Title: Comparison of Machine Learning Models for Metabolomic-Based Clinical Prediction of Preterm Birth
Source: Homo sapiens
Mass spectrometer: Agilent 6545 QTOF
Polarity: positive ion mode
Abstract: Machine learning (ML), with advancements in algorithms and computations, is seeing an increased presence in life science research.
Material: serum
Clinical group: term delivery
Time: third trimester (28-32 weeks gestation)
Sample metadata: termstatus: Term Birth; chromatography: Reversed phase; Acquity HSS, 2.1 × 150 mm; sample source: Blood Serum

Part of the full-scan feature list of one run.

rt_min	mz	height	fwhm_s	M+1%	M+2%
11.35	555.359	1.4e3	12	31	-
11.35	467.307	1.0e3	11	-	-
11.37	460.299	2.0e3	11	22	-
11.37	505.348	6.7e2	5	-	-
11.38	555.861	8.2e2	12	-	-
11.38	457.822	5.9e2	12	-	-
11.39	707.489	7.7e2	9	-	-
11.42	361.176	2.1e3	8	-	-
11.43	533.848	6.8e2	13	-	-
11.44	313.213	1.1e3	6	-	-
11.45	605.422	6.9e2	6	39	-
11.46	327.228	1.8e3	4	24	-
11.46	479.260	1.0e3	4	-	-
11.48	321.238	2.2e3	3	15	-
11.48	435.270	7.3e2	5	-	-
11.48	485.322	6.8e2	3	-	-
11.48	223.987	5.4e2	82	-	-
11.49	201.976	1.3e3	79	-	-
11.49	353.172	7.9e2	3	-	-
11.49	140.995	5.2e2	15	-	-
11.49	561.397	9.4e2	6	39	-
11.49	303.230	7.0e2	6	-	-
11.50	325.213	6.9e2	5	-	-
11.50	517.369	9.5e2	6	-	-
11.50	489.353	6.5e2	5	-	-
11.50	126.965	5.4e2	14	-	-
11.52	533.347	1.2e3	14	-	-
11.54	233.190	1.7e3	3	-	-
11.54	473.343	9.1e2	5	-	-
11.54	628.406	5.8e2	13	59	-
11.56	438.287	8.9e2	9	57	-
11.56	429.317	7.9e2	6	-	-
11.60	511.835	6.8e2	12	-	-
11.61	606.394	5.8e2	13	-	-
11.63	512.502	2.1e3	6	30	-
11.64	511.334	1.2e3	12	24	-
11.66	425.213	1.4e3	3	-	-
11.68	228.232	1.6e3	4	-	-
11.70	376.317	8.5e2	5	-	-
11.70	584.380	5.8e2	12	-	-
11.70	416.273	5.5e2	11	-	-
11.70	311.218	5.6e2	5	-	-
11.75	297.239	3.1e3	4	16	-
11.77	199.169	1.3e3	4	-	-
11.77	341.265	7.2e2	5	-	-
11.78	111.117	1.2e3	3	-	-
11.78	481.348	9.9e2	4	31	-
11.78	332.278	9.6e2	6	-	-
11.81	489.321	8.7e2	12	-	-
11.82	465.354	1.1e3	4	35	-
11.83	359.150	1.5e3	4	-	-
11.83	496.830	6.3e2	9	-	-
11.83	425.361	6.0e2	4	-	-
11.83	361.146	5.9e2	3	-	-
11.84	103.955	2.3e3	66	-	-
11.84	303.230	1.0e3	4	-	-
11.84	305.244	5.5e2	9	-	-
11.85	496.329	1.0e3	9	-	-
11.90	562.367	5.4e2	11	-	-
11.91	507.364	9.1e2	7	35	-
11.91	341.207	6.0e2	3	-	-
11.92	279.231	1.5e3	3	-	-
11.92	347.195	1.3e3	3	-	-
11.92	487.338	9.4e2	4	-	-
11.92	317.205	7.5e2	4	-	-
11.92	531.363	5.8e2	2	-	-
11.92	323.194	5.3e2	4	-	-
11.92	461.322	6.5e2	3	-	-
11.93	473.286	1.2e3	4	31	-
11.93	496.361	6.2e2	4	-	-
11.93	466.533	1.4e3	6	35	-
11.97	467.371	5.5e2	6	-	-
12.00	105.953	9.9e2	32	-	-
12.00	374.302	5.8e2	9	-	-
12.00	512.429	5.8e2	10	-	-
12.01	311.254	2.0e3	9	20	-
12.01	355.281	1.2e3	10	-	-
12.01	327.228	7.2e2	4	-	-
12.02	540.534	3.2e3	6	-	-
12.02	511.335	1.6e3	4	24	-
12.02	347.194	6.7e2	3	-	-
12.02	751.458	6.1e2	2	-	-
12.03	531.364	2.3e3	3	25	-
12.03	460.362	3.3e3	3	23	-
12.03	491.368	1.7e3	4	26	-
12.03	463.338	1.3e3	4	29	-
12.03	326.161	1.3e3	5	23	36
12.03	527.255	1.1e3	3	-	-
12.03	489.097	1.0e3	3	-	-
12.03	603.312	9.8e2	3	-	-
12.03	485.321	9.5e2	5	31	-
12.03	541.537	9.2e2	7	-	-
12.03	432.330	9.1e2	3	46	-
12.03	475.301	8.0e2	4	-	-
12.03	477.353	7.2e2	5	-	-
12.03	553.344	6.3e2	3	-	-
12.03	505.348	6.1e2	4	-	-
12.03	423.105	6.0e2	3	-	-
12.03	285.135	5.6e2	5	-	-
12.04	226.951	3.0e3	3	-	-
12.04	533.380	2.1e3	5	27	-
12.04	158.964	1.9e3	4	-	-
12.04	487.338	1.8e3	6	27	-
12.04	90.976	1.7e3	4	-	-
12.04	421.110	1.4e3	3	-	-
12.04	140.068	1.2e3	6	-	-
12.04	557.379	9.8e2	4	-	-
12.04	415.304	8.0e2	3	-	-
12.04	394.148	6.6e2	4	-	-
12.04	483.304	5.4e2	4	-	-
12.05	461.322	1.6e3	5	21	-
12.05	513.352	9.7e2	4	-	-
12.05	535.395	6.9e2	4	-	-
12.05	555.362	6.8e2	5	-	-
12.05	559.395	6.3e2	7	-	-
12.05	575.410	7.2e2	5	-	-
12.05	371.181	6.2e2	5	-	-
12.05	435.306	5.2e2	6	-	-
12.06	507.364	1.4e3	5	28	-
12.06	537.339	1.2e3	3	32	-
12.07	485.111	2.1e3	3	36	26
12.07	475.338	1.6e3	6	34	-
12.07	531.372	9.8e2	2	34	-
12.07	497.320	6.3e2	6	-	-
12.07	507.295	6.2e2	5	-	-
12.08	359.216	5.5e2	3	-	-
12.09	493.348	6.0e2	4	-	-
12.10	487.355	7.6e2	5	-	-
12.12	443.332	7.9e2	5	-	-
12.13	111.020	7.1e2	108	-	-
12.13	124.087	1.2e3	49	-	-
12.16	146.980	3.7e3	25	-	-
12.17	118.122	9.1e2	120	-	-
12.20	333.275	8.6e2	7	-	-
12.22	441.201	2.0e3	5	25	22
12.23	563.354	9.2e2	4	35	-
12.23	475.338	6.8e2	14	-	-
12.23	314.268	3.7e3	3	19	-
12.23	509.380	2.6e3	4	27	-
12.23	531.363	1.0e3	6	35	-
12.24	509.185	5.3e2	4	-	-
12.24	461.323	1.2e3	4	25	-
12.25	313.146	8.2e2	6	-	-
12.25	90.976	5.4e2	5	-	-
12.26	354.172	2.1e3	6	24	-
12.26	557.379	8.7e2	5	-	-
12.27	535.396	1.8e3	3	29	-
12.27	353.180	1.1e3	6	-	-
12.27	481.348	9.4e2	3	40	-
12.27	311.150	2.4e3	6	-	-
12.28	379.137	8.8e2	5	-	-
12.29	525.349	6.3e2	11	64	-
12.32	100.956	1.1e3	6	-	-
12.32	140.995	1.0e3	6	-	-
12.32	115.964	6.8e2	22	-	-
12.32	85.941	5.6e2	21	-	-
12.32	114.956	5.4e2	16	-	-
12.32	98.961	2.5e3	13	-	-
12.32	99.969	1.5e3	5	-	-
12.33	520.580	8.7e2	10	42	-
12.33	809.500	6.1e2	3	-	-
12.35	487.337	1.4e3	5	32	-
12.35	515.369	1.1e3	5	-	-
12.35	349.210	2.3e3	4	20	-
12.35	123.092	1.2e3	162	-	-
12.35	539.369	7.7e2	3	-	-
12.35	511.336	7.1e2	5	-	-
12.36	140.068	1.6e3	4	-	-
12.36	557.378	1.5e3	4	26	-
12.36	485.321	1.0e3	4	32	-
12.36	417.197	9.7e2	4	-	-
12.36	365.160	8.5e2	5	-	-
12.36	513.353	8.0e2	5	40	-
12.36	287.236	5.4e2	3	-	-
12.36	477.353	5.4e2	4	-	-
12.37	508.580	9.0e2	7	-	-
12.37	473.322	5.6e2	3	-	-
12.39	429.153	1.0e3	6	-	-
12.39	491.369	1.1e3	6	37	-
12.40	558.471	5.9e2	4	-	-
12.40	381.204	1.5e3	4	21	-
12.40	282.278	6.6e2	4	-	-
12.42	143.959	2.4e3	12	-	-
12.42	145.955	9.5e2	5	-	-
12.42	383.200	5.6e2	5	-	-
12.43	637.303	3.2e3	3	36	-
12.43	139.987	8.8e2	14	-	-
12.44	654.330	1.7e3	4	34	-
12.44	126.967	6.1e2	6	-	-
12.45	977.434	8.5e2	3	91	-
12.46	525.317	1.1e3	3	38	-
12.46	961.508	6.3e2	2	-	-
12.47	507.364	2.0e3	4	29	-
12.47	744.263	1.3e3	3	33	-
12.47	343.221	9.5e2	4	-	-
12.47	451.301	8.5e2	3	-	-
12.47	568.565	6.8e2	10	50	-
12.48	517.384	1.4e3	6	-	-
12.48	633.468	1.3e3	4	-	-
12.48	529.346	9.9e2	5	34	-
12.48	341.160	7.2e2	8	-	-
12.48	577.405	6.5e2	4	-	-
12.48	485.321	3.9e3	4	23	-
12.48	491.368	1.8e3	4	27	-
12.48	140.068	1.8e3	6	-	-
12.48	281.247	1.6e3	4	24	-
12.48	475.337	1.3e3	4	-	-
12.48	581.377	1.1e3	4	29	-
12.48	537.350	7.9e2	4	-	-
12.48	483.304	5.9e2	4	-	-
12.48	467.309	5.8e2	6	-	-
12.48	555.362	5.3e2	5	-	-
12.49	515.369	2.2e3	4	26	-
12.49	461.322	2.1e3	4	25	-
12.49	533.379	1.7e3	4	29	-
12.49	405.153	1.4e3	7	22	39
12.49	325.210	1.2e3	3	-	-
12.49	539.368	1.0e3	5	45	-
12.49	425.135	8.1e2	3	-	-
12.49	507.303	7.8e2	5	-	-
12.49	393.198	7.2e2	5	-	-
12.49	353.265	7.1e2	3	-	-
12.49	263.237	6.9e2	4	-	-
12.49	303.229	6.7e2	2	-	-
12.49	441.295	6.1e2	6	-	-
12.49	530.439	5.9e2	3	-	-
12.49	575.389	5.3e2	4	-	-
12.49	579.360	1.2e3	4	35	-
12.49	563.425	9.5e2	5	28	-
12.49	707.375	9.0e2	4	-	-
12.49	478.357	5.8e2	3	-	-
12.50	511.335	2.5e3	5	28	-
12.50	90.976	1.2e3	5	-	-
12.50	541.384	1.0e3	6	32	-
12.50	561.411	4.2e3	5	26	-
12.50	499.336	8.1e2	5	-	-
12.51	635.484	1.6e3	3	34	-
12.51	437.192	1.4e3	8	-	-
12.51	553.344	1.2e3	3	36	-
12.51	583.393	8.9e2	6	-	-
12.51	532.455	6.6e2	3	-	-
12.53	486.413	6.8e2	4	-	-
12.53	512.429	6.3e2	12	-	-
12.53	453.346	6.1e2	3	-	-
12.53	465.351	5.9e2	7	-	-
12.54	493.384	5.8e2	3	-	-
12.56	477.354	2.1e3	4	-	-
12.56	510.413	9.1e2	4	33	-
12.56	381.203	5.9e2	6	-	-
12.59	114.956	5.8e2	18	-	-
12.60	145.954	9.5e2	19	-	-
12.61	99.969	1.2e3	10	-	-
12.61	558.471	8.6e2	3	41	-
12.62	186.980	1.8e3	11	-	-
12.62	100.956	9.7e2	10	-	-
12.63	143.959	2.5e3	11	-	-
12.63	98.961	2.3e3	11	-	-
12.63	548.611	8.0e2	13	-	-
12.63	350.211	7.4e2	4	-	-
12.63	243.884	8.2e2	9	-	-
12.63	115.964	5.3e2	20	-	-
12.64	139.987	8.7e2	16	-	-
12.65	284.909	6.9e2	9	-	-
12.65	376.317	6.8e2	8	-	-
12.66	536.611	8.4e2	11	49	-
12.67	405.307	8.1e2	4	-	-
12.69	366.192	1.0e3	3	-	-
12.69	533.380	1.1e3	4	35	-
12.71	510.413	5.3e2	4	-	-
12.72	487.338	2.4e3	3	25	-
12.73	363.182	4.1e3	3	22	33
12.73	584.486	5.8e2	7	-	-
12.74	561.411	3.6e3	5	-	-
12.74	307.262	5.5e2	3	-	-
12.74	409.328	7.1e2	3	-	-
12.74	537.411	6.3e2	4	-	-
12.77	491.309	7.5e2	4	-	-
12.78	460.268	1.1e3	23	27	-
12.84	502.387	8.5e2	4	42	-
12.90	521.418	2.4e3	6	-	-
12.91	522.422	6.8e2	7	-	-
12.93	584.487	2.5e3	6	31	-
12.93	582.204	7.7e2	2	53	-
12.94	559.130	6.4e2	2	-	-
12.95	539.428	6.4e2	7	-	-
12.95	605.375	1.4e3	3	35	-
12.96	559.394	3.0e3	3	31	-
12.96	541.385	2.7e3	4	29	-
12.96	437.192	1.2e3	18	-	-
12.96	591.385	8.4e2	6	-	-
12.96	581.376	7.7e2	3	-	-
12.96	557.378	7.3e2	6	-	-
12.96	519.401	6.5e2	7	-	-
12.96	511.335	1.5e3	5	31	-
12.97	489.354	4.1e3	4	24	-
12.97	493.325	1.5e3	5	-	-
12.97	565.381	6.1e2	4	-	-
12.97	631.451	5.3e2	5	-	-
12.97	90.976	1.7e3	5	-	-
12.97	281.247	8.4e2	4	-	-
12.97	648.404	7.0e2	3	-	-
12.97	558.471	6.2e2	4	-	-
12.97	579.401	5.7e2	3	-	-
12.98	537.351	1.6e3	4	30	-
12.98	543.399	1.3e3	5	-	-
12.98	535.395	1.1e3	6	29	-
12.98	675.378	8.3e2	4	-	-
12.98	633.468	7.7e2	5	-	-
12.98	491.309	6.7e2	4	-	-
12.98	635.483	5.8e2	4	-	-
12.99	539.367	1.4e3	5	27	-
12.99	613.442	8.2e2	6	44	-
12.99	533.379	6.1e2	5	-	-
13.00	226.951	2.3e3	6	-	-
13.00	469.326	5.4e2	6	-	-
13.00	158.963	1.8e3	8	-	-
13.00	140.068	1.3e3	6	-	-
13.00	517.384	1.2e3	5	36	-
13.00	107.966	1.0e3	97	-	-
13.03	395.219	3.3e3	8	22	32
13.05	99.969	6.4e2	3	-	-
13.06	146.980	2.5e3	5	-	-
13.06	184.985	2.1e3	4	-	-
13.06	103.955	1.4e3	5	-	-
13.06	143.958	1.1e3	4	-	-
13.06	145.954	5.7e2	3	-	-
13.07	514.445	3.5e3	4	27	-
13.07	469.387	1.4e3	4	26	-
13.07	186.980	9.5e2	4	-	-
13.07	98.961	9.2e2	5	-	-
13.07	105.953	6.3e2	4	-	-
13.08	90.507	6.6e2	5	-	-
13.08	406.328	2.9e3	7	22	-
13.10	140.068	1.5e3	7	-	-
13.10	511.335	9.5e2	4	31	-
13.10	639.455	8.8e2	5	44	-
13.11	489.354	2.9e3	4	25	-
13.11	617.473	2.6e3	5	35	14
13.11	90.976	1.5e3	5	-	-
13.11	561.411	1.4e3	6	33	-
13.11	457.325	9.3e2	5	-	-
13.11	613.441	8.7e2	5	44	-
13.11	469.325	6.6e2	4	-	-
13.11	583.392	5.8e2	6	-	-
13.11	493.325	1.3e3	4	26	-
13.11	579.359	8.5e2	4	-	-
13.11	537.350	6.1e2	5	-	-
13.11	407.168	6.0e2	10	-	-
13.12	557.378	3.9e3	4	28	-
13.12	541.384	1.6e3	4	34	-
13.12	543.400	1.3e3	5	29	-
13.12	545.415	8.7e2	5	-	-
13.12	637.439	8.2e2	6	43	-
13.12	495.340	6.6e2	7	-	-
13.12	567.398	6.5e2	5	-	-
13.12	327.226	6.1e2	3	-	-
13.12	589.442	3.3e3	4	30	13
13.12	615.458	2.9e3	5	36	-
13.12	515.368	1.4e3	8	31	-
13.12	611.424	1.1e3	5	37	-
13.13	463.375	1.5e3	3	28	-
13.13	675.377	8.9e2	4	34	-
13.13	559.393	7.5e2	4	-	-
13.13	463.338	6.6e2	5	-	-
13.13	631.453	6.4e2	4	-	-
13.13	558.471	1.1e3	4	34	-
13.13	281.247	7.2e2	4	-	-
13.13	565.382	6.1e2	5	-	-
13.14	519.400	7.5e2	5	-	-
13.14	633.468	7.5e2	6	-	-
13.15	243.941	9.7e2	96	-	-
13.16	423.343	8.3e2	3	-	-
13.16	539.367	1.2e3	6	38	-
13.17	517.385	2.0e3	9	31	-
13.17	381.211	8.6e2	11	-	-
13.17	383.206	5.3e2	10	-	-
13.19	382.204	1.5e3	10	-	-
13.19	339.182	1.2e3	10	-	-
13.19	380.208	3.8e3	10	-	-
13.19	341.177	5.4e2	8	-	-
13.22	540.460	7.0e2	5	-	-
13.29	365.197	5.6e2	3	-	-
13.32	409.234	7.2e2	5	-	-
13.40	563.427	3.0e3	5	-	-
13.45	391.356	5.3e2	3	-	-
13.47	409.234	1.0e3	3	-	-
13.55	515.369	9.2e2	4	-	-
13.65	365.135	1.2e3	96	-	-
13.67	105.953	9.7e2	90	-	-
13.85	122.096	5.3e2	65	-	-
13.87	284.910	1.5e3	35	-	-
13.87	286.906	6.5e2	33	-	-
13.91	243.884	2.2e3	35	-	-
13.96	494.564	6.5e2	74	-	-
14.01	245.879	8.4e2	34	-	-
14.07	639.455	7.6e2	4	-	-
14.08	640.549	2.0e3	4	32	-
14.08	541.382	1.1e3	4	32	-
14.08	382.224	1.0e3	4	-	-
14.08	450.211	6.5e2	5	-	-
